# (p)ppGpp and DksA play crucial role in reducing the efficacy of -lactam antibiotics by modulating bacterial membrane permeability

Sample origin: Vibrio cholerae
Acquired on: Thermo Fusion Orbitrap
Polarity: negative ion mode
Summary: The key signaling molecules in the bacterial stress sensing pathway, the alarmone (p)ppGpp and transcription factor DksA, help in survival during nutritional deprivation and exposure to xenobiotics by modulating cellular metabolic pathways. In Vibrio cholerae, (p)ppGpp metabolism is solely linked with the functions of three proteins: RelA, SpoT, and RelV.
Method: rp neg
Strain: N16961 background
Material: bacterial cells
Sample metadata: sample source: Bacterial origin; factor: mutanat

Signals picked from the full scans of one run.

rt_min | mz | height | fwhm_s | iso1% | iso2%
6.01 | 656.8863 | 2.6e3 | 16 | - | -
6.04 | 269.0669 | 1.9e4 | 9 | - | -
6.04 | 259.1301 | 1.8e4 | 7 | - | -
6.04 | 91.0145 | 1.4e4 | 16 | - | -
6.04 | 150.9468 | 3.2e3 | 18 | - | -
6.04 | 130.9574 | 3.0e3 | 30 | - | -
6.04 | 181.9472 | 2.6e3 | 25 | - | -
6.07 | 139.0763 | 2.4e4 | 19 | - | -
6.07 | 806.1322 | 1.9e4 | 7 | - | -
6.07 | 114.9897 | 8.5e3 | 44 | - | -
6.07 | 91.2348 | 6.1e3 | 43 | - | -
6.07 | 377.0056 | 4.2e3 | 27 | - | -
6.07 | 187.8736 | 3.8e3 | 25 | - | -
6.07 | 579.8405 | 3.5e3 | 7 | - | -
6.07 | 133.0141 | 3.5e3 | 34 | - | -
6.07 | 433.8370 | 3.3e3 | 27 | - | -
6.07 | 281.9249 | 2.6e3 | 14 | - | -
6.10 | 343.8938 | 7.4e3 | 78 | - | -
6.10 | 189.0768 | 4.6e3 | 19 | - | -
6.13 | 171.1026 | 5.4e3 | 78 | - | -
6.13 | 126.9791 | 5.0e3 | 19 | - | -
6.13 | 269.8452 | 4.8e3 | 21 | - | -
6.13 | 159.9862 | 3.5e3 | 30 | - | -
6.13 | 345.8942 | 3.3e3 | 28 | - | -
6.13 | 218.9824 | 3.2e3 | 39 | - | -
6.13 | 235.9087 | 3.0e3 | 25 | - | -
6.13 | 156.0301 | 3.0e3 | 18 | - | -
6.13 | 201.1132 | 2.9e3 | 19 | - | -
6.16 | 443.8656 | 1.1e4 | 200 | - | -
6.16 | 200.9980 | 5.1e3 | 32 | - | -
6.16 | 244.9856 | 4.9e3 | 76 | - | -
6.16 | 385.8738 | 4.2e3 | 27 | - | -
6.16 | 524.6267 | 4.0e3 | 30 | - | -
6.16 | 233.0044 | 3.6e3 | 12 | - | -
6.16 | 83.0500 | 3.3e3 | 14 | - | -
6.16 | 237.9080 | 3.2e3 | 7 | - | -
6.19 | 163.9287 | 4.5e3 | 82 | - | -
6.19 | 169.0506 | 3.7e3 | 16 | - | -
6.19 | 219.8628 | 3.4e3 | 30 | - | -
6.22 | 113.0242 | 1.3e4 | 211 | - | -
6.22 | 149.0242 | 5.1e3 | 206 | - | -
6.22 | 222.9501 | 3.8e3 | 16 | - | -
6.22 | 146.0458 | 2.9e3 | 11 | - | -
6.22 | 357.8899 | 2.8e3 | 12 | - | -
6.22 | 141.0192 | 2.6e3 | 12 | - | -
6.25 | 598.1610 | 2.1e4 | 7 | 64 | -
6.25 | 90.9927 | 1.7e4 | 60 | - | -
6.25 | 114.9896 | 8.8e3 | 11 | - | -
6.25 | 201.0769 | 8.0e3 | 11 | - | -
6.25 | 88.9879 | 4.1e3 | 87 | - | -
6.25 | 270.9711 | 3.5e3 | 12 | - | -
6.25 | 461.8815 | 3.3e3 | 25 | - | -
6.25 | 544.8620 | 3.1e3 | 14 | - | -
6.25 | 122.8940 | 3.1e3 | 18 | - | -
6.28 | 403.8789 | 4.8e3 | 75 | - | -
6.28 | 456.8618 | 4.6e3 | 14 | - | -
6.28 | 224.9089 | 3.9e3 | 32 | - | -
6.28 | 73.0293 | 3.2e3 | 30 | - | -
6.28 | 169.0869 | 3.1e3 | 21 | - | -
6.28 | 381.8680 | 2.7e3 | 11 | - | -
6.31 | 172.0979 | 1.1e4 | 7 | - | -
6.31 | 193.0354 | 4.7e3 | 74 | - | -
6.31 | 396.9215 | 3.2e3 | 12 | - | -
6.34 | 230.9559 | 2.1e4 | 200 | - | -
6.34 | 327.8594 | 6.8e3 | 243 | - | -
6.34 | 667.8589 | 4.6e3 | 23 | - | -
6.34 | 217.9524 | 4.1e3 | 21 | - | -
6.34 | 302.9911 | 4.1e3 | 51 | - | -
6.34 | 543.8252 | 3.6e3 | 27 | - | -
6.34 | 644.8509 | 3.4e3 | 25 | - | -
6.34 | 320.8646 | 3.0e3 | 12 | - | -
6.34 | 420.8688 | 3.0e3 | 14 | - | -
6.37 | 96.9599 | 2.8e4 | 27 | - | -
6.37 | 616.6877 | 1.4e4 | 5 | - | -
6.37 | 91.2347 | 6.9e3 | 35 | - | -
6.37 | 90.7729 | 5.9e3 | 18 | - | -
6.37 | 147.9700 | 5.0e3 | 74 | - | -
6.37 | 289.9344 | 4.3e3 | 108 | - | -
6.37 | 475.8376 | 4.3e3 | 106 | - | -
6.37 | 115.0147 | 3.4e3 | 27 | - | -
6.37 | 111.0086 | 3.4e3 | 51 | - | -
6.37 | 525.8670 | 3.2e3 | 12 | - | -
6.37 | 262.9120 | 3.0e3 | 27 | - | -
6.40 | 136.8629 | 6.9e3 | 41 | - | -
6.40 | 297.9008 | 3.3e3 | 32 | - | -
6.43 | 606.6547 | 4.3e3 | 14 | - | -
6.43 | 218.9635 | 4.2e3 | 30 | - | -
6.43 | 498.9160 | 4.1e3 | 28 | - | -
6.43 | 174.8281 | 3.8e3 | 34 | - | -
6.46 | 91.0116 | 1.2e4 | 92 | - | -
6.46 | 524.8494 | 4.7e3 | 16 | - | -
6.46 | 285.0005 | 4.5e3 | 23 | - | -
6.46 | 68.9955 | 4.3e3 | 44 | - | -
6.46 | 127.0763 | 4.2e3 | 37 | - | -
6.46 | 172.9413 | 3.8e3 | 9 | - | -
6.49 | 128.9594 | 3.0e4 | 300 | - | -
6.49 | 415.5349 | 1.6e4 | 9 | - | -
6.49 | 299.0162 | 4.4e3 | 25 | - | -
6.49 | 232.9351 | 4.3e3 | 83 | - | -
6.49 | 398.8867 | 3.7e3 | 27 | - | -
